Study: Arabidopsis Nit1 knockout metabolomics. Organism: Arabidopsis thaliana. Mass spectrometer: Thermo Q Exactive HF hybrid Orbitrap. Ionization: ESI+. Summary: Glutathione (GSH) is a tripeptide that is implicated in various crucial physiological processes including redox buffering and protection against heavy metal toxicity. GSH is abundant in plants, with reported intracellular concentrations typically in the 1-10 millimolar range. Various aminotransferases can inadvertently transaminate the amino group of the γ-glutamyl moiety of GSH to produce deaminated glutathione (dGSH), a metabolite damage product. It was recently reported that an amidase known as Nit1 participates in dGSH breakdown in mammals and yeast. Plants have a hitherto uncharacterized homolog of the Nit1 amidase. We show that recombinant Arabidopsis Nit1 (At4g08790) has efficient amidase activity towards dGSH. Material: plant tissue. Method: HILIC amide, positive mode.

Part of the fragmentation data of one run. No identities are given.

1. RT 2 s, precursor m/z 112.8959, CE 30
112.8958(100)  78.0490(18)

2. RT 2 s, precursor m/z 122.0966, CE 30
122.0966(100)  79.0545(1)

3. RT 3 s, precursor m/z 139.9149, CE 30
131.9735(90)  124.2865(92)  67.8699(86)
65.7278(100)  62.1451(100)

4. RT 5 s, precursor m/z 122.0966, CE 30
122.0966(100)  79.0543(1)

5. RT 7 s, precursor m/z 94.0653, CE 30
94.0653(100)  92.1677(2)

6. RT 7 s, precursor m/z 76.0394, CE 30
76.0394(100)  67.4366(73)  59.0328(70)
58.3844(74)

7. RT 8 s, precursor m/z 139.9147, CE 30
126.0210(100)  111.9506(71)  107.5873(79)
74.5586(66)  69.5051(60)  62.2191(67)
61.0687(65)

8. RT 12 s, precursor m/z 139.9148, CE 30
84.6994(89)  73.0741(79)  73.0589(97)
66.3384(83)  66.1801(100)

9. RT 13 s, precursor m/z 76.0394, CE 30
59.9367(100)

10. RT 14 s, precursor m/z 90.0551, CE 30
72.0811(100)

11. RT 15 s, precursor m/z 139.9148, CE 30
122.8996(94)  82.1631(85)  79.1154(100)
76.6119(82)  57.2192(98)  51.3593(91)

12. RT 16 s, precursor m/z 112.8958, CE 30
112.8952(100)  96.0439(61)  70.0649(76)
69.9885(47)  50.0392(51)

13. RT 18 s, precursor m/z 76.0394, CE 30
76.0389(100)  65.6379(86)  55.2990(80)
51.8389(93)  51.0669(86)

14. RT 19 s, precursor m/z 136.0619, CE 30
136.1120(3)  136.0872(4)  136.0620(100)
136.0219(24)

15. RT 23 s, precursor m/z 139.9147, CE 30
101.9444(100)  96.9483(83)  55.9975(80)

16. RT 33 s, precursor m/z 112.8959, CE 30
112.8962(100)  99.0785(56)  91.9200(49)
69.0335(47)  52.0109(44)

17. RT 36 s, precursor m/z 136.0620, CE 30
136.0621(100)  120.0536(2)

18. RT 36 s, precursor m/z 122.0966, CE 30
122.0966(100)  51.0101(1)

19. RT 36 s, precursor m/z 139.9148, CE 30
91.2406(85)  56.0957(87)  53.9076(100)

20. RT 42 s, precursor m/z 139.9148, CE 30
109.6456(96)  101.3867(100)  81.2245(84)
72.8586(79)  65.4518(85)  63.7904(87)
60.4136(78)  53.1301(80)

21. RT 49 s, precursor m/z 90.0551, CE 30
72.0809(100)

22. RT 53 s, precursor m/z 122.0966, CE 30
122.0966(100)  112.0409(1)

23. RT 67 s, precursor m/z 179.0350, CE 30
179.0385(5)  120.0562(15)  119.0527(6)
115.0409(100)  114.0374(38)  72.9937(6)
71.9904(14)  56.0580(12)  55.0546(12)

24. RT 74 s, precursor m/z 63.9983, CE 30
59.2423(100)

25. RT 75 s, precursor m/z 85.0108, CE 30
85.0758(2)  85.0648(2)  85.0477(3)
85.0108(100)

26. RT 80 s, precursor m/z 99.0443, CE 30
99.0440(60)  71.0493(100)

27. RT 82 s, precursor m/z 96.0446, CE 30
96.0445(100)  68.0498(5)

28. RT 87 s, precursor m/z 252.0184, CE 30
188.0200(100)  160.0250(50)  84.0809(53)

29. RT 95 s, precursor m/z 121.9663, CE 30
107.0731(83)  79.8848(56)  79.0542(100)
74.9252(67)

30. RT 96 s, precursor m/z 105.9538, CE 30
64.9275(100)  60.0446(9)

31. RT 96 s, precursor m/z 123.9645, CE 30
107.0602(18)  83.0605(100)

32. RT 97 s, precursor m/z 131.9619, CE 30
127.2459(99)  73.2714(100)  68.2685(73)
61.1015(74)  61.0110(91)

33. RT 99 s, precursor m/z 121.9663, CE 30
106.0665(17)  94.0480(100)  79.0543(32)

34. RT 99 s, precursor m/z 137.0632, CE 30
137.0599(100)  122.0363(12)  119.0526(15)
94.0652(13)  65.0058(14)  55.0546(37)

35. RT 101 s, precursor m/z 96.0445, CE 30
96.0445(100)  78.0339(2)

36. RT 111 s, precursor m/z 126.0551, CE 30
126.0550(100)  108.0447(26)

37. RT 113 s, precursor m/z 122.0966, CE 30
122.0966(100)  79.0541(1)

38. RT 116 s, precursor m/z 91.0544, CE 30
91.0544(100)  65.0389(16)

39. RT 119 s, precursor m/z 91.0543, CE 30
91.0543(100)  65.0388(16)

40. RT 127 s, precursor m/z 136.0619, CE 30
136.0619(100)  119.0356(2)  94.0400(1)

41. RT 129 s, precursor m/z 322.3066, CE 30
146.0602(22)  130.1592(100)

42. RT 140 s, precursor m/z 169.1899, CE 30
169.1898(70)  101.0598(100)  59.0495(9)

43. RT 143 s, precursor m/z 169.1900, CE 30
169.1899(70)  101.0599(100)  59.0495(9)

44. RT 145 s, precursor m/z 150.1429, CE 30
150.1428(29)  91.0692(100)  60.0811(9)

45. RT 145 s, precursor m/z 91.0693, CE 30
91.0693(100)  65.0390(3)

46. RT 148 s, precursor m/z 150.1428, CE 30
150.1428(28)  91.0693(100)  60.0811(8)

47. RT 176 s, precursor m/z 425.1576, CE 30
425.1561(100)  263.0322(1)  215.0264(1)
184.0735(3)

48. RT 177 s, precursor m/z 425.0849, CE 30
425.0861(100)  263.0314(11)  213.7838(6)
213.7585(21)  184.0734(19)

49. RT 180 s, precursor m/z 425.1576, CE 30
425.1568(100)  367.1345(1)  184.0733(3)

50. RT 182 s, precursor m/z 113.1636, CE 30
96.8797(8)  96.0080(66)  70.0290(100)

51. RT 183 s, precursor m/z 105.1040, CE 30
61.0844(100)  60.0811(72)  59.0688(8)
58.0655(6)

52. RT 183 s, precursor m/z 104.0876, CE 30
60.0811(100)  58.0654(9)

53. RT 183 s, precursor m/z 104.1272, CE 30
60.0811(100)  58.0655(8)

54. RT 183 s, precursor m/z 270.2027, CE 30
104.1070(100)

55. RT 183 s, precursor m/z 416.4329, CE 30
304.2463(96)  297.7843(91)  220.3414(100)
154.4840(76)  104.3400(81)

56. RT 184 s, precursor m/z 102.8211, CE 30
73.7386(78)  65.8096(100)  60.1897(83)
54.3639(83)

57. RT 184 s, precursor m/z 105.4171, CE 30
61.0844(100)  60.0811(72)  59.0688(8)
58.0655(5)

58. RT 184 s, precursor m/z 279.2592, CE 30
113.1636(100)  104.1071(99)

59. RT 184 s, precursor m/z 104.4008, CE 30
60.0811(100)  58.0655(9)

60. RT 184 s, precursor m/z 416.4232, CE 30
287.5309(93)  276.0146(91)  209.5717(100)
139.5358(97)  103.7133(85)  93.6182(88)
71.5449(79)  71.0273(81)  68.5604(92)
60.4860(86)  60.2640(85)

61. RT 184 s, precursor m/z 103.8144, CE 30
60.0811(100)  58.0655(8)

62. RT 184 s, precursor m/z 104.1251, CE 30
60.0811(100)  58.0655(9)

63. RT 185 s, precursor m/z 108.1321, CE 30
108.1322(100)  61.0874(7)  60.0811(11)
58.0655(2)

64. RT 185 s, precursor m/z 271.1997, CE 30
105.1106(82)  104.1071(100)

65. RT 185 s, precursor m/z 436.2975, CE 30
104.1071(100)

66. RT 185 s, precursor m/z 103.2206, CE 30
60.0811(100)  58.0655(8)

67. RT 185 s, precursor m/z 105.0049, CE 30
61.0844(100)  61.0788(13)  60.0811(73)
59.0689(7)  58.0655(5)

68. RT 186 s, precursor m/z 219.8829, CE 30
96.0532(100)

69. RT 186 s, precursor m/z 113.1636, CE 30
113.1636(100)  69.1374(25)  66.1157(1)

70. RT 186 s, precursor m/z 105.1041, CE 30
61.0844(100)  60.0811(73)  59.0688(7)
58.0656(5)

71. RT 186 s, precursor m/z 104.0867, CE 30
60.0811(100)  58.0654(8)

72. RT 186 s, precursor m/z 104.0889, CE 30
60.0811(100)  58.0654(9)

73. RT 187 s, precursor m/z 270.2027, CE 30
104.1071(100)

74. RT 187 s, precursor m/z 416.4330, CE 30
283.2342(51)  247.5155(48)  220.3179(100)
202.6008(64)  188.6611(54)  179.8526(50)
83.5348(45)  82.3904(50)  60.6293(50)
56.8159(51)

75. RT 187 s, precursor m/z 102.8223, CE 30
61.0109(100)  55.0546(5)

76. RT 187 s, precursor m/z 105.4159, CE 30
61.0844(100)  60.0811(79)  59.0688(8)
58.0655(6)

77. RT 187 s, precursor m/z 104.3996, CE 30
60.0811(100)  58.0655(8)

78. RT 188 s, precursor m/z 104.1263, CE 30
60.0811(100)  58.0655(8)

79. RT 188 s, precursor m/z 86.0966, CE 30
86.0965(100)  69.0701(7)

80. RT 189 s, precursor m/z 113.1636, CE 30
95.0492(46)  95.0126(24)  70.0289(25)
67.0544(100)

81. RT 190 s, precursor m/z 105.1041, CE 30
61.0844(100)  60.0811(75)  59.0688(8)
58.0654(7)

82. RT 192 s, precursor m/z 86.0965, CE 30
86.0965(100)  69.0700(7)

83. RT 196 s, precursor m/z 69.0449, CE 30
69.0449(100)

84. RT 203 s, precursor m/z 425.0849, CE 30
425.0851(100)  367.1371(3)  203.9621(3)
184.0717(4)

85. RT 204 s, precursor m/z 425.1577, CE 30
425.1571(100)  219.8308(3)  184.0748(1)
165.1392(1)  154.1033(1)

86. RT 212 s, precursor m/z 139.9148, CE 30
125.0239(85)  122.0512(55)  122.0426(100)
112.0757(55)  94.0657(65)

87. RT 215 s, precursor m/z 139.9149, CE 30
125.0232(90)  112.0754(100)  112.0215(96)
62.9771(82)  53.0462(75)

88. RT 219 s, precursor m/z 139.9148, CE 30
130.7381(94)  91.4357(94)  62.5447(100)

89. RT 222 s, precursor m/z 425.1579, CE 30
425.1572(100)  184.0726(2)  159.0016(2)
143.1835(2)  69.8962(1)

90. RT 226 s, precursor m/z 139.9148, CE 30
125.0235(100)  112.0476(17)  98.9387(13)
94.0652(16)

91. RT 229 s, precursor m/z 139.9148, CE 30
125.0235(100)  97.0285(10)
